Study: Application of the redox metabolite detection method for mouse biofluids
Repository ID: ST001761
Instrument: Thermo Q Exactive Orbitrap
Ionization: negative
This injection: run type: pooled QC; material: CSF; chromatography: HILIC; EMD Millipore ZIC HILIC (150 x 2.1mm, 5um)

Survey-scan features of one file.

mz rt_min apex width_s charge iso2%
94.984 1.04 2.3e4 8 - -
165.997 1.09 2.3e4 23 - -
76.970 1.14 2.8e5 8 - -
93.019 1.14 3.8e4 11 - -
93.019 1.21 3.8e4 32 - -
223.134 1.21 2.3e4 11 - -
115.076 1.24 4.0e5 21 - -
76.970 1.24 2.4e5 5 - -
283.256 1.24 3.1e4 27 - -
134.047 1.24 2.6e4 8 - -
191.108 1.24 2.3e4 14 - -
236.174 1.26 2.5e4 7 - -
123.902 1.29 3.1e4 17 - -
76.970 1.31 2.7e5 18 - -
94.993 1.31 4.3e4 41 - -
134.047 1.31 3.4e4 15 - -
94.977 1.31 2.3e4 6 - -
121.029 1.36 3.3e5 12 - -
96.977 1.36 1.1e5 39 - -
115.076 1.39 4.2e5 11 - -
135.030 1.39 1.9e5 20 - -
139.076 1.39 2.4e4 30 - -
213.143 1.41 2.9e4 38 - -
260.929 1.41 2.9e4 16 - -
267.144 1.44 2.8e4 5 - -
105.936 1.44 2.4e4 41 - -
89.024 1.46 2.8e5 15 - -
294.904 1.51 4.3e4 30 - -
238.128 1.54 2.7e4 6 - -
121.029 1.59 3.4e5 48 - -
111.045 1.59 2.7e4 80 - -
269.212 1.59 2.6e4 19 - -
89.024 1.61 2.7e5 6 1 -
111.009 1.61 1.7e5 21 - -
100.986 1.64 2.3e5 141 - -
337.206 1.64 2.9e4 15 - -
262.153 1.69 2.7e4 6 - -
96.970 1.69 2.7e4 15 - -
191.020 1.72 2.9e4 11 - -
213.015 1.72 2.4e4 9 - -
132.929 1.72 2.4e4 20 - -
134.047 1.74 4.0e4 11 - -
131.071 1.74 2.3e4 17 - -
146.966 1.77 3.3e4 15 - -
157.051 1.79 2.5e4 56 - -
115.076 1.82 4.1e5 24 - -
93.019 1.82 3.6e4 14 - -
96.977 1.84 1.2e5 21 - -
435.958 1.84 7.9e4 7 - -
313.079 1.84 6.3e4 15 1 -
100.040 1.84 3.7e4 12 - -
394.007 1.84 2.9e4 9 - -
266.151 1.86 7.9e4 9 - -
267.144 1.86 3.0e4 8 - -
378.987 1.87 3.9e4 6 - -
437.241 1.87 2.9e4 21 - -
410.012 1.87 2.6e4 9 - -
113.097 1.87 2.4e4 12 - -
847.006 1.89 3.5e5 8 1 29
454.969 1.89 3.1e5 9 1 9
332.006 1.89 1.4e5 9 - -
506.979 1.89 1.3e5 9 - -
349.009 1.89 1.2e5 8 1 -
391.025 1.89 1.1e5 9 1 -
180.013 1.89 7.3e4 12 - -
260.992 1.89 7.2e4 9 - -
671.985 1.89 6.2e4 5 - -
276.988 1.89 5.3e4 9 - -
798.253 1.89 5.1e4 9 - -
280.953 1.89 5.1e4 6 - -
224.002 1.89 5.0e4 6 - -
290.991 1.89 4.1e4 11 - -
293.143 1.89 4.0e4 3 - -
689.155 1.89 3.8e4 5 1 -
279.127 1.89 3.4e4 6 - -
507.974 1.89 3.3e4 14 - -
447.135 1.89 3.1e4 9 - -
123.056 1.89 2.8e4 54 - -
168.966 1.89 2.6e4 9 - -
224.028 1.89 2.5e4 6 - -
295.138 1.89 2.4e4 3 - -
485.992 1.91 7.5e4 11 1 -
522.911 1.91 3.6e4 12 - -
832.988 1.92 3.6e5 9 1 24
416.948 1.92 1.2e5 10 1 12
275.979 1.92 7.4e4 9 - -
379.032 1.92 5.3e4 8 - -
265.029 1.92 4.4e4 9 - -
185.969 1.92 3.7e4 9 - -
322.997 1.92 3.4e4 8 - -
305.019 1.92 3.4e4 9 - -
377.009 1.92 3.4e4 8 - -
259.984 1.92 3.3e4 8 - -
388.061 1.92 2.7e4 6 - -
167.005 1.92 2.7e4 9 - -
441.956 1.92 2.6e4 8 - -
317.990 1.94 9.1e4 9 - -
334.994 1.94 7.6e4 9 1 -
115.076 1.94 4.0e5 12 - -
291.003 1.94 2.8e5 9 1 9
169.992 1.94 2.4e5 12 - -
152.989 1.94 2.4e5 12 - -
275.008 1.94 2.3e5 9 1 9
117.019 1.94 2.1e5 72 - -
818.973 1.94 1.3e5 9 1 36
456.940 1.94 9.8e4 12 1 -
492.963 1.94 6.7e4 11 - -
471.977 1.94 5.9e4 9 - -
423.021 1.94 5.5e4 6 - -
236.096 1.94 4.9e4 8 - -
332.975 1.94 4.0e4 9 - -
209.987 1.94 3.3e4 9 - -
854.972 1.94 3.2e4 6 - -
165.002 1.94 3.2e4 6 - -
442.949 1.94 3.1e4 9 - -
251.013 1.94 3.1e4 8 - -
221.182 1.94 3.1e4 6 - -
251.483 1.94 3.0e4 3 - -
784.238 1.94 3.0e4 6 - -
151.981 1.94 2.8e4 11 - -
223.134 1.94 2.8e4 12 - -
112.040 1.94 2.6e4 32 - -
111.045 1.94 2.5e4 41 - -
123.999 1.94 2.4e4 8 - -
440.953 1.96 1.4e5 9 - -
547.963 1.97 3.9e5 9 1 40
239.060 1.97 3.4e5 11 - -
223.028 1.97 1.8e5 26 - -
274.002 1.97 1.4e5 8 - -
349.977 1.97 9.1e4 9 - -
393.022 1.97 4.6e4 7 - -
241.057 1.97 3.4e4 8 - -
277.181 1.97 2.7e4 8 - -
197.155 1.97 2.7e4 15 - -
503.974 1.97 2.5e4 9 - -
116.934 1.97 2.3e4 27 - -
236.484 1.97 2.3e4 7 - -
456.973 1.99 1.2e5 9 1 41
374.073 1.99 2.9e4 8 - -
240.059 1.99 4.4e4 9 - -
269.139 1.99 3.0e4 9 - -
493.959 1.99 2.6e4 9 - -
350.985 2.01 3.2e4 8 - -
134.047 2.02 3.2e4 29 - -
213.015 2.02 2.7e4 20 - -
164.061 2.02 2.4e4 12 - -
193.008 2.02 2.3e4 11 - -
258.007 2.04 2.7e4 7 - -
163.062 2.04 2.4e5 14 - -
299.027 2.04 5.0e4 8 - -
185.155 2.07 1.8e5 12 1 -
199.134 2.07 2.7e4 87 - -
213.150 2.07 2.5e4 17 - -
157.051 2.07 2.4e4 6 - -
260.929 2.09 2.6e4 9 - -
313.056 2.11 2.9e4 8 - -
315.036 2.12 6.2e4 15 - -
204.913 2.12 4.6e4 29 - -
154.948 2.12 2.8e4 21 - -
360.888 2.12 2.8e4 20 - -
149.010 2.14 1.1e5 10 - -
96.977 2.14 1.1e5 12 - -
166.041 2.14 1.1e5 15 - -
298.914 2.14 4.4e4 27 - -
184.968 2.14 3.4e4 24 - -
280.903 2.14 2.7e4 23 - -
320.896 2.17 4.6e4 22 - -
285.025 2.17 3.5e4 9 - -
179.056 2.17 3.0e4 44 - -
173.118 2.17 3.0e4 26 - -
96.985 2.19 3.8e4 45 - -
346.051 2.19 3.5e4 7 - -
294.904 2.19 2.9e4 15 - -
180.034 2.19 2.7e4 16 - -
146.966 2.19 2.6e4 23 - -
213.143 2.19 2.4e4 19 - -
93.019 2.22 3.6e4 12 - -
238.128 2.22 2.7e4 9 - -
270.062 2.22 2.4e4 7 - -
89.024 2.24 2.7e5 6 1 -
197.996 2.24 5.1e4 7 - -
226.181 2.26 4.0e4 24 - -
347.062 2.27 9.7e4 10 1 -
89.043 2.27 8.7e4 10 - -
182.010 2.27 5.2e4 23 - -
259.046 2.27 4.4e4 8 - -
393.981 2.27 3.3e4 8 - -
244.906 2.27 2.6e4 6 - -
185.987 2.29 8.5e4 13 - -
156.007 2.29 4.8e4 9 - -
207.058 2.29 3.4e4 12 - -
201.113 2.29 2.6e4 11 - -
225.008 2.32 6.8e4 10 - -
130.095 2.32 3.9e4 10 - -
295.898 2.32 3.4e4 6 - -
191.108 2.32 2.7e4 23 - -
156.943 2.32 2.7e4 26 - -
159.066 2.32 2.6e4 26 - -
105.936 2.32 2.3e4 30 - -
228.015 2.34 1.5e5 8 1 -
96.977 2.34 1.3e5 29 - -
228.051 2.34 1.1e5 8 - -
307.960 2.34 8.4e4 8 - -
170.028 2.34 6.3e4 20 - -
211.134 2.34 3.2e4 12 - -
233.191 2.34 2.4e4 6 - -
262.057 2.34 2.4e4 5 - -
547.952 2.34 2.3e4 8 - -
228.160 2.36 4.3e4 8 - -
86.000 2.37 4.2e4 101 - -
184.025 2.37 3.5e4 11 - -
145.087 2.37 3.5e4 12 - -
369.952 2.37 3.4e4 11 - -
178.096 2.37 3.1e4 36 - -
147.020 2.39 4.0e5 6 - -
207.012 2.39 2.5e5 9 1 -
101.061 2.39 2.0e5 17 - -
216.051 2.39 9.2e4 9 - -
214.036 2.39 7.0e4 9 - -
185.028 2.39 6.4e4 8 - -
336.996 2.39 5.5e4 8 - -
156.030 2.39 4.9e4 9 - -
212.020 2.39 4.8e4 6 - -
149.994 2.39 4.4e4 11 - -
221.182 2.39 3.0e4 11 - -
227.129 2.39 2.8e4 13 - -
341.115 2.39 2.5e4 9 - -
244.985 2.39 2.5e4 11 - -
132.929 2.39 2.4e4 29 - -
170.082 2.39 2.4e4 9 - -
413.954 2.41 1.9e5 9 1 13
277.029 2.42 3.6e5 6 1 -
176.035 2.42 7.8e4 8 - -
178.984 2.42 6.7e4 14 - -
178.009 2.42 6.6e4 6 - -
178.999 2.42 6.3e4 12 - -
222.502 2.42 6.3e4 8 - -
163.076 2.42 3.7e4 17 - -
155.992 2.42 3.7e4 8 - -
525.963 2.42 3.5e4 5 - -
151.981 2.42 3.3e4 6 - -
398.004 2.42 3.2e4 6 - -
120.004 2.42 2.6e4 6 - -
166.066 2.42 2.4e4 17 - -
424.991 2.44 2.3e5 6 1 -
471.992 2.44 1.3e5 5 1 -
301.974 2.44 5.6e4 6 - -
537.963 2.44 3.3e4 6 - -
337.011 2.44 3.0e4 6 - -
351.003 2.44 3.4e5 5 1 22
235.492 2.44 2.0e5 5 - -
141.983 2.44 1.9e5 6 - -
560.993 2.44 1.9e5 3 1 -
303.036 2.44 1.6e5 6 1 -
428.002 2.44 1.2e5 6 1 -
244.497 2.44 9.1e4 8 - -
214.145 2.44 8.1e4 5 - -
201.040 2.44 7.8e4 8 - -
394.993 2.44 7.6e4 6 1 33
126.996 2.44 7.6e4 6 - -
143.980 2.44 7.6e4 6 - -
110.991 2.44 7.2e4 8 - -
309.101 2.44 6.9e4 3 - -
122.025 2.44 6.4e4 30 - -
213.497 2.44 5.9e4 6 - -
305.010 2.44 5.3e4 5 - -
186.041 2.44 5.2e4 6 - -
169.087 2.44 4.8e4 104 - -
197.012 2.44 4.6e4 6 - -
167.020 2.44 4.3e4 6 - -
334.000 2.44 4.0e4 6 - -
145.014 2.44 3.9e4 65 - -
149.061 2.44 3.9e4 8 - -
149.000 2.44 3.9e4 9 - -
254.013 2.44 3.8e4 6 - -
187.025 2.44 3.4e4 9 - -
159.103 2.44 3.3e4 27 - -
178.982 2.44 3.2e4 12 - -
125.061 2.44 2.7e4 26 - -
274.057 2.44 2.7e4 5 - -
273.025 2.44 2.6e4 11 - -
155.000 2.44 2.6e4 6 - -
91.040 2.44 2.5e4 26 - -
258.062 2.44 2.4e4 5 - -
123.045 2.44 2.4e4 8 - -
168.030 2.44 2.3e4 11 - -
490.881 2.46 8.8e4 6 1 33
461.041 2.46 8.1e4 3 - -
518.051 2.46 6.9e4 3 - -
483.023 2.46 4.5e4 8 - -
547.077 2.46 2.7e4 6 - -
237.052 2.47 3.4e5 3 1 -
107.061 2.47 2.1e5 8 - -
259.033 2.47 1.4e5 5 - -
240.051 2.47 1.3e5 5 1 -
151.051 2.47 1.0e5 8 - -
229.023 2.47 7.6e4 8 - -
136.054 2.47 6.3e4 5 - -
220.493 2.47 5.3e4 6 - -
167.046 2.47 5.2e4 8 - -
241.035 2.47 4.7e4 5 - -
213.964 2.47 4.4e4 9 - -
497.093 2.47 4.0e4 5 - -
137.967 2.47 3.8e4 30 - -
112.040 2.47 3.4e4 11 - -
293.051 2.47 3.0e4 8 - -
269.016 2.47 2.4e4 6 - -
299.026 2.47 2.3e4 12 - -
115.004 2.49 3.9e4 78 - -
93.019 2.49 3.4e4 6 - -
128.035 2.52 1.3e5 157 - -
228.932 2.52 5.1e4 9 - -
396.948 2.52 2.6e4 45 - -
149.009 2.54 4.9e4 48 - -
236.048 2.54 4.0e4 11 - -
190.975 2.54 3.4e4 11 - -
443.956 2.54 3.1e4 11 - -
105.056 2.54 3.0e4 32 - -
149.993 2.57 4.3e4 14 - -
290.990 2.59 3.5e5 14 1 8
171.012 2.59 1.5e5 15 - -
607.967 2.59 5.8e4 7 1 -
146.025 2.59 5.3e4 113 - -
156.943 2.59 2.7e4 9 - -
381.956 2.59 2.5e4 9 - -
382.006 2.59 2.4e4 10 - -
337.991 2.62 2.0e5 12 1 -
136.017 2.62 5.7e4 14 - -
134.047 2.62 4.0e4 20 - -
155.000 2.62 4.0e4 14 - -
139.051 2.62 3.9e4 14 - -
764.974 2.62 3.8e4 9 - -
162.960 2.62 3.7e4 35 - -
350.009 2.62 3.7e4 8 - -
178.096 2.62 3.7e4 39 - -
415.938 2.62 2.8e4 14 - -
151.040 2.64 3.0e5 23 1 -
605.971 2.64 2.7e5 12 1 -
183.995 2.64 2.2e5 15 1 -
131.071 2.64 7.7e4 21 - -
403.963 2.64 7.7e4 12 1 -
183.984 2.64 4.9e4 20 - -
627.955 2.64 3.1e4 9 1 -
127.040 2.64 3.0e4 27 - -
122.033 2.64 3.0e4 12 - -
153.092 2.64 2.9e4 24 - -
157.051 2.64 2.9e4 15 - -
185.003 2.64 2.8e4 20 - -
410.960 2.64 2.3e4 16 - -
646.988 2.66 2.5e4 5 - -
275.041 2.67 2.6e5 14 1 -
413.942 2.67 2.2e5 15 1 -
306.019 2.67 6.8e4 15 1 -
298.943 2.67 5.9e4 3 - -
374.245 2.67 3.7e4 5 - -
180.034 2.67 3.6e4 23 - -
124.040 2.67 3.0e4 33 - -
153.031 2.67 2.7e4 12 - -
177.031 2.67 2.6e4 12 - -
126.976 2.67 2.5e4 24 - -
145.087 2.67 2.4e4 12 - -
149.000 2.69 1.5e5 9 - -
337.980 2.69 7.7e4 12 - -
125.097 2.69 2.6e4 15 - -
220.147 2.72 3.8e4 5 - -
152.983 2.72 3.8e4 9 - -
241.145 2.72 3.4e4 13 - -
139.994 2.72 3.3e4 18 - -
223.134 2.72 3.2e4 3 - -
151.076 2.72 2.8e4 23 - -
165.056 2.72 2.6e4 6 - -
156.943 2.72 2.4e4 20 - -
284.956 2.74 8.0e4 43 - -
92.022 2.74 7.6e4 102 - -
220.936 2.74 3.2e4 18 - -
508.945 2.74 2.9e4 7 - -
262.940 2.74 2.4e4 9 - -
249.171 2.74 2.3e4 6 - -
101.024 2.77 3.7e5 18 - -
245.030 2.77 2.7e5 14 1 -
93.019 2.77 5.5e4 17 - -
204.913 2.77 2.6e4 27 - -
490.411 2.77 2.5e4 11 - -
105.056 2.77 2.5e4 12 - -
397.947 2.79 3.7e5 18 - -
468.953 2.79 3.7e5 38 - -
261.937 2.79 2.6e5 15 - -
126.012 2.79 1.3e5 17 - -
256.046 2.79 1.3e5 14 - -
148.988 2.79 4.8e4 8 - -
399.943 2.79 4.7e4 17 - -
128.009 2.79 4.1e4 12 - -
298.914 2.79 2.8e4 14 - -
238.128 2.79 2.6e4 5 - -
121.998 2.79 2.6e4 14 - -
244.985 2.79 2.4e4 8 - -
258.062 2.79 2.3e4 15 - -
384.963 2.82 9.3e4 15 - -
324.949 2.82 4.8e4 29 - -
353.201 2.82 3.2e4 11 - -
